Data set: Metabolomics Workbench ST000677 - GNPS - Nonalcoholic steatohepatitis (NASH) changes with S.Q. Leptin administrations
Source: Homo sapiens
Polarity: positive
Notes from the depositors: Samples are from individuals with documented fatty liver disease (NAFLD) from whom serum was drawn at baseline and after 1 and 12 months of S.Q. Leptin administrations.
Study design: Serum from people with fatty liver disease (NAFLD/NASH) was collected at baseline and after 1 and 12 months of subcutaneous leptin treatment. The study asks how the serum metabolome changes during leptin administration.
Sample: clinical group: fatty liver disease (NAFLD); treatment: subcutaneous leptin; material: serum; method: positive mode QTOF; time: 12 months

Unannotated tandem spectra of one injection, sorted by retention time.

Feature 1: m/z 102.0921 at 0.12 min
Tall: 60.0464, 102.0904
Medium: 60.0828

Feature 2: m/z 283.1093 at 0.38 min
Tall: 223.0939, 241.1027, 112.8966, 227.1115
Medium: 171.0211, 114.9582, 96.9211, 212.0891, 114.9653, 201.0724, 114.8913, 201.0478, 200.8537, 199.9945, 265.1406, 80.9487, 82.9454, 170.0944

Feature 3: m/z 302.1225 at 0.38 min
Tall: 136.9393, 137.9432
Medium: 219.9454, 218.9428, 256.1181, 112.8960, 242.0092
Short: 285.1280, 120.9646, 285.2039, 220.0300, 203.9714, 284.1109, 242.0267, 228.1198, 202.9674, 256.1027, 162.0569

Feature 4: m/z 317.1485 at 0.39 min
Tall: 136.9395
Medium: 218.9424, 299.1386, 234.9164
Short: 256.9815, 227.1174

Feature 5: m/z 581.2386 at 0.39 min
Tall: 482.9230, 318.9179, 283.1068, 136.9390
Medium: 218.9425, 316.9207, 295.1083, 300.9442, 220.9403, 138.9374, 400.9190, 498.8919, 302.9440, 236.9137, 480.9282, 537.2581, 416.8764, 253.0949

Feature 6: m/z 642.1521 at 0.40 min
Tall: 642.1572
Medium: 606.2280
Short: 292.8715, 294.8690, 136.9397, 316.9178, 606.2486, 234.9163, 218.9420, 543.8972, 112.8944, 543.9603, 332.8917, 462.1051, 461.8412, 334.8939, 498.8932, 347.9269

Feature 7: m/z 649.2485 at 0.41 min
Tall: 649.2411
Medium: 136.9381
Short: 300.9464, 218.9417, 469.2052, 316.9163, 292.8755, 294.8748, 302.9427, 466.9465, 550.9092, 588.9432, 234.9148, 566.9163, 548.9426, 220.9400, 588.8524, 299.1356

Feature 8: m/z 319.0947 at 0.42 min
Tall: 319.0963, 138.9380, 136.9399
Medium: 220.9419, 236.9160, 218.9424
Short: 234.9164, 274.9138, 220.9006, 94.9299, 122.9247

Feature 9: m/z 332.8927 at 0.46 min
Tall: 136.9404, 234.9160
Medium: 332.8949
Short: 176.8734

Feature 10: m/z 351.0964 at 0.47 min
Tall: 351.1008
Short: 186.9946, 268.9984, 269.0384, 253.0835, 269.1142, 253.1189, 333.1703, 136.9398, 316.2027, 253.1826, 291.0918, 176.8775, 291.1348, 104.9966, 315.2361, 305.2391, 269.0121

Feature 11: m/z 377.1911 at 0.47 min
Tall: 377.1930
Medium: 294.9284, 136.9758
Short: 332.9283, 136.9391, 278.9572, 295.0157, 234.9590, 180.9644, 256.9586, 295.1246, 295.0513, 295.0947, 359.2574, 317.0808, 290.8847, 342.2200, 277.0772

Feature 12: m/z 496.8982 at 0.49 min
Tall: 218.9436, 136.9389
Medium: 316.9185, 111.0928, 300.9410, 462.3261, 317.1190, 234.9203, 437.1982, 480.3463, 496.8956, 479.3398, 488.2968, 461.3014, 393.0860, 398.9162, 461.3289
Short: 437.2476

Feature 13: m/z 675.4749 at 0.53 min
Tall: 675.4709, 437.1913
Short: 425.1325, 666.9690, 409.1617, 145.1223, 159.1353

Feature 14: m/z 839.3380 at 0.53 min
Tall: 453.1652
Medium: 425.1342, 839.3363

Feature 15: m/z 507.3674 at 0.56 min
Tall: 507.3656, 425.1346
Medium: 498.8537
Short: 203.1644, 159.1390, 499.3549, 409.1612, 133.0855, 489.3505, 472.3582, 89.0598, 101.0987, 59.0523, 489.3750, 278.6963, 189.1497, 177.1137, 380.7739

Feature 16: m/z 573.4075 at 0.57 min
Tall: 573.4073, 513.1784
Medium: 453.1583
Short: 564.8955, 133.0845, 538.4030, 513.2699, 159.1384, 475.1438, 147.0993, 191.1243, 89.0618, 556.3887, 514.1826, 513.1317, 145.1194, 437.2018, 189.1424

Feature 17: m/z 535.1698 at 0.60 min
Tall: 453.1651
Medium: 535.1653
Short: 437.1909

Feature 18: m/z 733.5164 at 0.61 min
Tall: 733.5161
Medium: 455.1663, 453.1659, 454.1674
Short: 437.1886, 416.2093, 318.2964, 432.2422, 319.3022, 725.0060, 145.1229, 415.2018, 437.2065, 191.1265, 159.1363, 439.2018, 319.1810, 203.1685

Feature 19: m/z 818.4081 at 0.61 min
Tall: 415.2110, 432.2377
Medium: 818.4127, 387.1790, 404.2058
Short: 119.0854, 281.1377, 267.1224, 135.0799

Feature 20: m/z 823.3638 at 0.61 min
Tall: 437.1932
Medium: 823.3643, 409.1621

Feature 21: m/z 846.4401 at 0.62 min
Tall: 415.2098, 432.2362
Medium: 846.4382, 119.0855, 281.1378
Short: 135.0802, 397.2000, 295.1176, 413.8939

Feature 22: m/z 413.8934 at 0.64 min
Tall: 397.3099, 119.0842
Medium: 120.0909, 396.2953, 263.1288, 133.0643, 279.1047, 160.1422, 341.1827, 333.2751, 135.0831, 129.1038, 81.0735, 88.1126
Short: 205.1160

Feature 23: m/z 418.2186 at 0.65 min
Tall: 418.2172
Medium: 119.0853, 120.0885
Short: 121.0930, 136.0849, 135.0794, 137.0866, 284.1432, 327.1761, 122.0953, 133.0623, 401.2128, 383.2246, 383.2414, 117.0688, 129.0517, 107.0833, 401.2413

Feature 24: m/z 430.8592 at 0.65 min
Tall: 133.0638, 297.1323
Medium: 395.2944, 279.1201, 415.2046, 413.1922
Short: 119.0867, 129.0548, 413.2994, 377.2742, 414.1997, 377.3151, 355.2648, 413.3189, 367.3035, 151.0790, 133.1026, 229.1574

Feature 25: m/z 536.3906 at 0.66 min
Tall: 536.3869, 454.1703
Medium: 527.8734
Short: 453.1685, 159.1379, 519.1814, 147.0998, 203.1610, 438.2044, 89.0598, 281.0514, 305.2290, 145.1212, 501.3672, 191.1282, 133.0878, 59.0525, 527.9012

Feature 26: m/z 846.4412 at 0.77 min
Tall: 415.2087
Medium: 432.2357, 846.4362, 119.0855
Short: 281.1371, 135.0799, 397.1995, 295.1161

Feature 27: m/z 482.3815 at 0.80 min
Tall: 447.3445, 465.3550, 429.3363
Medium: 411.3245, 401.3376, 422.2234, 387.3254
Short: 419.3513, 393.3122, 405.3286, 383.3349, 279.2321, 288.1480, 277.2016, 331.2624, 351.2486, 291.2354, 319.2220

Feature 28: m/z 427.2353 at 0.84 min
Tall: 427.2310
Medium: 59.0628, 410.3199
Short: 409.3294, 363.3224, 391.3168, 391.3441, 373.2997, 278.2136, 284.1785, 392.2997, 133.0817, 217.1815, 283.1673, 115.1133, 392.2620, 103.0819, 89.0604

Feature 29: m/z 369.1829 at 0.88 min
Tall: 313.1188, 369.1806
Medium: 83.0504, 257.0591
Short: 175.0157, 219.1024, 352.2862, 173.0963, 57.0741

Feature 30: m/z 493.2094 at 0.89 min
Tall: 493.2154, 451.1650
Medium: 395.0967, 331.1293, 433.1562, 484.3529, 377.0868
Short: 387.1922, 484.8462, 437.1422, 351.1251, 321.0280, 159.1390, 475.3760, 231.0797, 475.3607, 457.3640, 275.0676

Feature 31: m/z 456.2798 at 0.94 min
Tall: 421.3320, 59.0627, 439.3428
Medium: 403.3142, 375.3247, 410.2680, 119.0870, 439.2448, 385.3009, 88.1135, 397.1964, 403.3300, 156.1375, 261.1088, 393.3453, 60.0656
Short: 251.1987, 133.1023

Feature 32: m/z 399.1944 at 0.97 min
Tall: 343.1298, 399.1957
Medium: 119.0857, 287.0665
Short: 227.0456, 283.1082, 235.1454, 175.0193, 317.1197, 279.1197, 338.9634, 120.0889, 220.1209, 338.9789, 364.2891, 346.2850, 83.0487, 239.1267

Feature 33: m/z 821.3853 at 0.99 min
Tall: 437.1927, 407.1811, 821.3810
Medium: 479.2392
Short: 453.1664, 804.5553, 804.5927, 173.1536, 159.1393, 423.1584, 407.2810

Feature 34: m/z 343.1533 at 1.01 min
Tall: 163.0746
Medium: 105.0342, 302.1462, 343.1553
Short: 301.1395, 77.0406, 240.2272

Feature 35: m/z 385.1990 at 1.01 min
Tall: 133.0642, 251.1271
Short: 367.1901, 235.1348, 350.2701, 265.1482, 332.2698, 368.2769, 105.0691, 304.2766, 130.0564, 325.1800, 233.1199, 59.0633

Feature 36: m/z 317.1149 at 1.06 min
Tall: 317.1137, 282.2499, 300.2614
Medium: 281.2456, 264.2407
Short: 256.9614, 299.1385, 299.2617, 254.2582, 246.2322, 236.2441, 81.0708, 165.1231, 180.1785, 284.1123, 141.1259, 151.1157, 83.0881

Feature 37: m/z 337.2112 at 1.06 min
Tall: 337.2100, 59.0625
Medium: 133.0639
Short: 159.1148, 279.0982, 187.1059, 119.0876, 187.1193, 157.0968, 319.2585, 216.9449, 105.0682, 144.0888

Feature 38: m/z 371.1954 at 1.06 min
Tall: 59.0627, 371.1987
Medium: 268.2614
Short: 185.1360, 157.0985, 221.1547, 315.1288, 145.1021, 268.9785, 129.0569, 133.0632

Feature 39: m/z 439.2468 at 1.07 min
Tall: 119.0851, 439.2417, 261.1114
Medium: 305.1768, 133.0643
Short: 83.0482, 111.0412, 403.3022, 403.3228, 223.1677, 319.1557, 263.1141, 421.3317, 385.3018, 338.1961, 163.1504, 393.3322, 386.2868

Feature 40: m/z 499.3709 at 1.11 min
Tall: 499.3759
Medium: 490.8567
Short: 59.0627, 463.3569, 159.1354, 103.0753, 482.3738, 101.0959, 491.3592, 89.0614, 59.0526, 115.1118, 203.1633, 205.1413, 173.1552, 464.3460, 147.1006, 407.2799

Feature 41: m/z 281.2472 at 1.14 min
Tall: 151.0284, 150.0272
Medium: 149.0224, 281.2474, 207.0954, 263.2359
Short: 245.2242, 135.0801, 206.0892, 205.0835, 91.0542, 125.0979, 57.0705, 175.1501, 67.0535, 122.0286, 98.9763, 123.0325

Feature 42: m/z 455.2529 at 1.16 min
Tall: 455.2491
Medium: 59.0626
Short: 446.8254, 401.3355, 419.3547, 391.3611, 437.3557, 395.3557, 438.3432, 419.3383, 89.0585, 119.0864, 377.3418, 438.3172, 337.2696, 395.1566, 437.3234

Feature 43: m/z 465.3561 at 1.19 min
Tall: 405.1639, 465.3548
Medium: 429.3394, 133.0638, 447.3357
Short: 337.1783, 429.3205, 401.3450, 447.3538, 411.3214, 187.1098, 448.3423, 233.1213, 419.3554, 315.1483, 387.3187, 223.1668, 397.2389

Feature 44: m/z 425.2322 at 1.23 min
Tall: 133.0634, 291.1598, 425.2291
Medium: 159.1172, 141.0909, 135.0789, 177.1260, 187.1069, 233.1162, 275.1595, 362.3134, 85.0305, 389.3450
Short: 249.1101, 372.3027, 157.1029, 119.0865, 187.1177

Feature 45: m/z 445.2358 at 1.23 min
Tall: 59.0632
Medium: 427.3223, 428.2158, 400.2601, 385.1628, 428.3021, 400.2224, 428.3523, 273.1528, 133.0630, 301.1332
Short: 428.2280, 428.3187, 428.3801, 385.2307, 341.0112, 316.1956, 173.1138

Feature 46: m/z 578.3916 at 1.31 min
Tall: 520.3392
Medium: 578.3918, 184.0735
Short: 502.3268

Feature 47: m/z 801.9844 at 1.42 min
Tall: 542.3192
Medium: 801.9800, 483.2454
Short: 543.3281, 544.3447, 520.3357, 518.3175, 566.3224, 566.3516, 459.2356

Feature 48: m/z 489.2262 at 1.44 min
Tall: 489.2262
Medium: 59.0628
Short: 472.2725, 416.2187, 431.1715, 105.0705, 369.1699, 471.3431, 209.1097, 375.1173, 303.2369, 472.3999, 119.0842, 436.3922, 415.2115, 392.3375, 429.2058, 418.3969

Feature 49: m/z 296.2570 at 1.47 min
Tall: 149.0231
Medium: 279.1586, 205.0863
Short: 296.2593, 121.0283

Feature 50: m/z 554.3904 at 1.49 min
Tall: 496.3385
Medium: 184.0731, 554.3903
Short: 519.4033, 537.4133, 478.3273, 501.3935

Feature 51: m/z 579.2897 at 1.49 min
Tall: 301.1409, 521.3401
Medium: 579.2928
Short: 520.3347, 184.0726, 519.3206, 503.3393

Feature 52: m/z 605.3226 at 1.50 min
Tall: 605.3196
Medium: 547.3602
Short: 59.0628, 546.3546, 317.1808, 545.3220, 184.0738, 545.2991, 587.4291, 520.3266, 587.3756, 529.3410, 377.1367, 603.4985

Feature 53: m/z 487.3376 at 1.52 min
Tall: 487.3361, 470.3900
Medium: 434.3674, 416.3601
Short: 321.2422, 245.1487, 469.3918, 406.3817, 263.1573, 398.3448, 265.1797, 452.3943, 392.3595, 292.2313, 410.3772, 247.1635, 452.3658, 350.3516

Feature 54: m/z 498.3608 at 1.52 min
Tall: 184.0727
Medium: 185.0751, 186.0762, 480.3337
Short: 481.3791, 124.9994, 417.3654, 445.3635, 463.3642, 463.3831, 104.1081, 481.2591, 86.0964

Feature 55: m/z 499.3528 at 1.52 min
Tall: 184.0744, 186.0778, 185.0746
Medium: 59.0620, 187.0800, 482.3905, 481.3249, 464.3710
Short: 125.0001, 457.1570, 127.0078, 463.3498, 439.2853, 497.7554, 436.3955, 421.2549, 279.2295, 482.4235

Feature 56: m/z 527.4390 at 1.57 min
Tall: 527.4387
Medium: 59.0633
Short: 184.0695, 492.3726, 510.3112, 484.2496, 510.3963, 386.2682, 510.4172, 509.3973, 509.2890, 492.3899, 448.2872, 446.4006, 104.1067, 519.3074, 496.3324, 410.3107

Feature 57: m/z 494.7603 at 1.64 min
Tall: 477.2202, 435.1643
Medium: 476.3767, 184.0717, 229.0032, 478.3170, 375.1898, 477.3246, 88.1172, 435.1957, 458.3534, 441.3441, 431.1922, 328.2313, 311.2529, 473.2676, 459.3425
Short: 183.0423

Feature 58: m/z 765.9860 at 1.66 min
Tall: 518.3190
Medium: 765.9844, 459.2428
Short: 519.3184

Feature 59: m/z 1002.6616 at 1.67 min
Tall: 1002.6572
Medium: 991.6682, 496.3393
Short: 518.3181, 992.6696, 534.2924, 459.2558, 498.3329, 991.5402

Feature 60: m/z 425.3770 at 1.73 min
Tall: 239.1474, 408.3386, 240.1511
Medium: 133.0851, 89.0604
Short: 134.0903, 177.1109, 178.1143, 90.0640, 151.0961, 369.0616, 408.2687, 408.2509

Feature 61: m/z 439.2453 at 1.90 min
Tall: 319.1939, 439.2466
Medium: 379.2173
Short: 263.1299, 135.0797, 207.1019, 320.1978, 305.1750, 337.2024

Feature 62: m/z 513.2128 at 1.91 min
Tall: 457.1503
Medium: 513.2134

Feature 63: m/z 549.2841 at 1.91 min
Tall: 549.2860
Medium: 59.0626
Short: 532.2783, 435.1643, 184.0711, 119.0857, 490.2412, 531.3635, 398.1964, 493.2290, 547.5409, 229.0003, 185.0755, 491.2263, 437.1912, 489.3087, 531.4406

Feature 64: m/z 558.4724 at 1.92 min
Tall: 281.2463, 558.4664, 317.2659
Medium: 523.4330, 541.4455, 299.2591, 263.2358, 505.4237, 245.2245
Short: 207.1717, 261.2037, 225.1846, 505.4460, 189.1620, 487.4138, 127.1118, 469.4003, 253.2514

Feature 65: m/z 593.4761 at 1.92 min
Tall: 593.4692, 575.4650
Medium: 557.4521, 558.4604
Short: 279.2311, 533.3381, 389.3394, 576.4720, 435.3386, 417.3360, 461.3578, 533.3679, 539.4310, 475.3817, 295.2314, 445.3321, 319.2592, 278.2237

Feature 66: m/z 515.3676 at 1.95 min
Tall: 515.3660
Medium: 459.1572
Short: 458.1605, 462.4014, 265.1762, 434.4020, 498.4232, 237.1468, 247.1678, 273.1844, 235.1304, 293.2051, 303.2416, 444.3978, 455.2603, 321.2466, 456.2845, 456.3018

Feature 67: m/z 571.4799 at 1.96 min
Tall: 372.2318, 371.2278
Medium: 133.0859, 554.4298, 177.1115, 89.0609
Short: 512.2805, 134.0895, 178.1138, 221.1374, 569.6401, 327.1973, 513.3682, 283.1742, 328.2060, 457.1476, 90.0635, 284.1792

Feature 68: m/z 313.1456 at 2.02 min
Tall: 149.0241, 91.0553
Medium: 313.1424, 205.0851
Short: 295.2284, 268.2615, 296.2565, 212.0908, 295.2613, 277.2206, 295.2965, 137.1008, 65.0392

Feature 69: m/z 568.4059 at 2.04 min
Tall: 510.3541
Medium: 568.4054, 184.0733
Short: 492.3426, 104.1075

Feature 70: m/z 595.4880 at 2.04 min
Tall: 577.4792, 595.4922, 559.4719
Medium: 560.4757, 317.1140, 405.3735, 510.3509, 433.3600
Short: 541.4608, 435.3505, 279.2370, 391.3649, 184.0741, 463.3631, 542.4556, 578.5052, 401.3418, 263.2327

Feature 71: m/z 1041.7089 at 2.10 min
Tall: 510.3527, 511.3567
Medium: 532.3353, 553.2524
Short: 473.2612, 492.3401, 184.0721

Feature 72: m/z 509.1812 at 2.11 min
Tall: 509.1848
Medium: 453.1236
Short: 223.0518, 397.0635, 104.1088, 379.0956, 184.0735, 492.2174, 491.3611, 321.0232, 492.2366, 335.1702, 279.1154, 397.0462, 159.0782, 436.1565, 436.1793, 435.1618

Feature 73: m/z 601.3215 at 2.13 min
Tall: 601.3220
Medium: 71.0617
Short: 583.3534, 533.2715, 519.3196, 599.4219, 541.2948, 533.2891, 220.1733, 583.3904, 583.4688, 557.3330, 531.2640, 473.2579

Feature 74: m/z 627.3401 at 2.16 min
Tall: 627.3393
Medium: 97.0764
Short: 591.4090, 139.1249, 531.2791, 592.4706, 610.4850, 610.2650, 592.4454, 567.3004, 301.1499, 59.0620, 625.4026, 610.4533, 574.4275, 574.4918, 569.2603, 567.2247
